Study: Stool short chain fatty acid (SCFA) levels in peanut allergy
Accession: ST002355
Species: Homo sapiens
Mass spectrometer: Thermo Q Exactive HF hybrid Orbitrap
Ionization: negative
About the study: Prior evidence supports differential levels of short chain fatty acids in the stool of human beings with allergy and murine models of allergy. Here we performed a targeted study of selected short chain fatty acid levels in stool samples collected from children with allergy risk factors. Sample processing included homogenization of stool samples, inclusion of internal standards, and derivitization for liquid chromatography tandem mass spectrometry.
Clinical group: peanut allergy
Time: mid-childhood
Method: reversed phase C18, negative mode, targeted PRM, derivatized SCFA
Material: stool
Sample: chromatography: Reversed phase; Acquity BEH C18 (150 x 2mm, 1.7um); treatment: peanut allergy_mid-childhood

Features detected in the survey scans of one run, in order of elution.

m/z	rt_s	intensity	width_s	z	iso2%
174.0014	577	4.2e3	7	-	-
199.0971	577	4.2e3	7	-	-
151.0392	578	1.1e4	16	-	-
314.8510	578	3.7e3	2	-	-
257.1032	578	3.7e3	5	-	-
241.1445	578	1.8e4	10	1	-
341.1431	578	1.4e4	9	-	-
254.9210	578	5.7e3	5	-	-
242.1761	578	5.0e3	11	-	-
294.0735	578	5.0e3	4	-	-
237.9076	578	4.1e3	5	-	-
268.8687	578	3.9e3	6	-	-
289.1448	578	3.8e3	2	-	-
345.1557	579	4.1e3	3	-	-
157.8713	579	5.4e3	5	-	-
471.2194	579	4.3e3	2	-	-
307.1051	580	7.6e3	3	-	-
171.9800	580	6.9e3	4	-	-
261.0994	580	7.0e3	3	-	-
356.8882	580	4.1e3	6	-	-
208.9606	580	3.7e3	4	-	-
375.0926	581	5.9e3	2	-	-
315.8335	581	4.3e3	19	-	-
181.9169	581	3.7e3	4	-	-
202.9180	581	5.8e3	28	-	-
174.9257	581	3.9e3	7	-	-
437.2761	581	2.1e4	13	1	-
334.8809	581	4.0e3	3	-	-
355.1589	582	1.5e4	9	-	-
235.8612	582	9.6e3	14	-	-
199.9359	582	4.4e3	33	-	-
184.8892	582	3.8e3	2	-	-
207.8773	582	3.7e3	10	-	-
237.0768	582	1.3e4	2	-	-
155.9306	583	4.2e3	6	-	-
154.8977	583	4.0e3	3	-	-
235.9895	583	8.9e3	5	-	-
423.0929	583	6.0e3	2	-	-
157.8715	583	5.6e3	3	-	-
404.1629	583	4.7e3	2	-	-
432.8658	583	4.0e3	2	-	-
166.0138	583	3.8e3	13	-	-
318.0926	583	2.2e4	3	1	-
355.1054	583	4.0e3	1	-	-
440.1329	583	1.3e4	3	-	-
171.8312	583	5.0e3	9	-	-
244.9478	583	4.4e3	10	-	-
207.9758	583	3.7e3	4	-	-
336.1570	584	5.8e3	2	-	-
244.9855	584	4.8e3	42	-	-
248.9000	584	4.3e3	3	-	-
195.9242	584	4.3e3	17	-	-
334.9117	584	3.9e3	24	-	-
315.0740	584	8.1e3	3	-	-
157.8716	584	6.3e3	2	-	-
432.0857	584	6.2e3	2	-	-
228.9940	584	5.2e3	12	-	-
183.9126	584	4.6e3	23	-	-
227.9817	584	4.0e3	11	-	-
354.8962	584	3.8e3	2	-	-
387.1150	584	3.7e3	14	-	-
209.8335	584	4.3e3	17	-	-
322.8935	585	3.9e3	3	-	-
343.1588	585	2.0e4	5	1	-
431.2291	585	5.4e3	2	-	-
343.1224	585	5.0e3	14	-	-
150.9460	585	4.5e3	25	-	-
171.1020	585	4.5e3	12	-	-
174.0014	585	4.4e3	6	-	-
154.9320	585	4.2e3	8	-	-
159.1019	585	4.0e3	22	-	-
453.2866	586	7.1e3	2	-	-
157.8716	586	6.9e3	1	-	-
171.8313	586	5.1e3	2	-	-
337.8891	586	4.6e3	60	-	-
323.9008	586	4.5e3	9	-	-
336.0818	586	3.9e3	4	-	-
235.9903	586	9.3e3	5	-	-
166.9260	586	4.8e3	20	-	-
175.8867	586	3.8e3	2	-	-
174.9963	586	6.2e3	8	-	-
297.2436	586	5.1e3	12	-	-
179.8917	586	3.8e3	3	-	-
192.0410	586	2.2e4	4	-	-
210.9833	586	4.3e3	30	-	-
306.0346	587	1.2e4	4	-	-
181.0864	587	4.8e3	11	-	-
371.1901	587	3.8e3	2	-	-
259.8561	587	3.8e3	4	-	-
437.8490	587	4.9e3	47	-	-
157.8714	588	5.6e3	4	-	-
286.9125	588	4.8e3	75	-	-
360.1731	588	1.8e4	3	-	-
254.9058	588	4.7e3	41	-	-
474.1660	588	4.6e3	2	-	-
218.8535	588	3.9e3	15	-	-
274.8858	588	3.7e3	7	-	-
336.0454	588	1.4e4	3	-	-
214.1073	588	3.7e3	5	-	-
157.8715	589	5.8e3	3	-	-
240.9108	589	4.2e3	30	-	-
174.9257	589	3.7e3	6	-	-
171.8312	589	6.3e3	5	-	-
471.2427	589	1.9e4	3	1	-
298.1529	589	5.3e3	6	-	-
345.8646	589	4.3e3	11	-	-
181.9169	589	3.7e3	6	-	-
481.3176	590	7.6e3	2	-	-
196.8849	590	4.1e3	15	-	-
355.1417	590	7.4e3	2	-	-
453.2863	590	3.8e3	1	-	-
348.0453	590	1.1e4	3	-	-
244.9479	590	4.3e3	46	-	-
185.0426	590	3.8e3	5	-	-
382.1312	590	3.7e3	14	-	-
234.0522	591	4.7e3	4	-	-
356.8882	591	4.1e3	13	-	-
254.1763	591	5.8e3	2	-	-
159.8931	591	4.6e3	17	-	-
252.8837	591	3.7e3	13	-	-
235.8614	592	9.6e3	7	-	-
297.0618	592	4.6e3	10	-	-
207.8775	592	3.8e3	9	-	-
327.8596	592	4.8e3	29	-	-
309.8704	592	4.0e3	32	-	-
157.8714	592	4.8e3	3	-	-
156.8942	592	3.9e3	9	-	-
444.8916	593	5.6e3	24	-	-
388.8592	593	3.9e3	26	-	-
463.8965	593	3.8e3	3	-	-
321.9119	593	3.8e3	2	-	-
368.9771	594	1.3e4	3	-	-
338.0763	594	1.2e4	3	-	-
232.7639	594	4.8e3	31	-	-
259.8562	594	4.4e3	8	-	-
366.9793	594	1.7e4	3	-	-
365.8894	594	7.0e3	43	-	-
271.0861	594	5.6e3	3	-	-
157.8710	594	5.0e3	5	-	-
234.7615	594	4.3e3	2	-	-
180.9230	594	3.7e3	7	-	-
327.1276	595	5.4e3	7	-	-
323.9008	595	4.8e3	17	-	-
197.0604	595	4.6e3	3	-	-
237.8975	595	4.2e3	28	-	-
204.9365	595	3.8e3	4	-	-
309.0657	595	3.7e3	3	-	-
196.9465	596	1.2e4	12	-	-
187.9339	596	3.9e3	4	-	-
171.8310	596	5.9e3	5	-	-
294.9857	596	4.3e3	2	-	-
379.1767	596	3.9e3	2	-	-
407.1879	596	3.8e3	10	-	-
372.1572	596	4.7e3	7	-	-
369.8614	596	4.4e3	23	-	-
222.9156	596	4.3e3	16	-	-
447.8088	596	3.9e3	5	-	-
378.1115	597	6.9e3	2	-	-
329.1600	597	5.0e3	7	-	-
181.0156	597	5.0e3	26	-	-
439.2820	597	4.6e3	2	-	-
266.1515	597	1.8e4	17	-	-
264.1185	597	1.3e4	3	-	-
235.9903	597	1.0e4	14	-	-
174.9965	597	6.8e3	14	-	-
325.1663	597	5.9e3	6	-	-
235.8636	597	5.4e3	3	-	-
207.9840	597	4.2e3	26	-	-
187.1334	597	4.0e3	3	-	-
191.1073	597	3.9e3	4	-	-
226.9006	597	3.7e3	4	-	-
333.1357	597	1.2e4	18	-	-
341.1433	597	9.9e3	4	-	-
310.1241	597	8.5e3	3	-	-
393.8499	597	4.4e3	5	-	-
314.8511	597	4.1e3	14	-	-
174.9155	597	3.8e3	1	-	-
237.9076	597	3.7e3	8	-	-
267.1440	597	6.5e3	16	-	-
196.9465	598	1.2e4	2	-	-
228.9602	598	3.9e3	12	-	-
311.1327	598	1.8e4	6	1	-
157.8717	598	5.1e3	4	-	-
375.0927	598	4.2e3	2	-	-
174.0014	598	4.0e3	10	-	-
161.9128	599	3.7e3	8	-	-
307.1053	599	4.2e3	2	-	-
159.9383	599	3.8e3	3	-	-
261.0996	599	5.4e3	3	-	-
209.8335	599	4.6e3	7	-	-
331.0800	599	7.8e3	3	-	-
324.8591	599	4.4e3	37	-	-
284.9250	599	4.4e3	27	-	-
295.8820	599	3.9e3	25	-	-
374.1362	600	2.0e4	3	1	-
442.1237	600	1.7e4	3	1	-
391.1267	600	8.0e3	3	-	-
352.8726	600	4.6e3	24	-	-
166.0138	600	3.7e3	10	-	-
364.1076	600	8.3e3	2	-	-
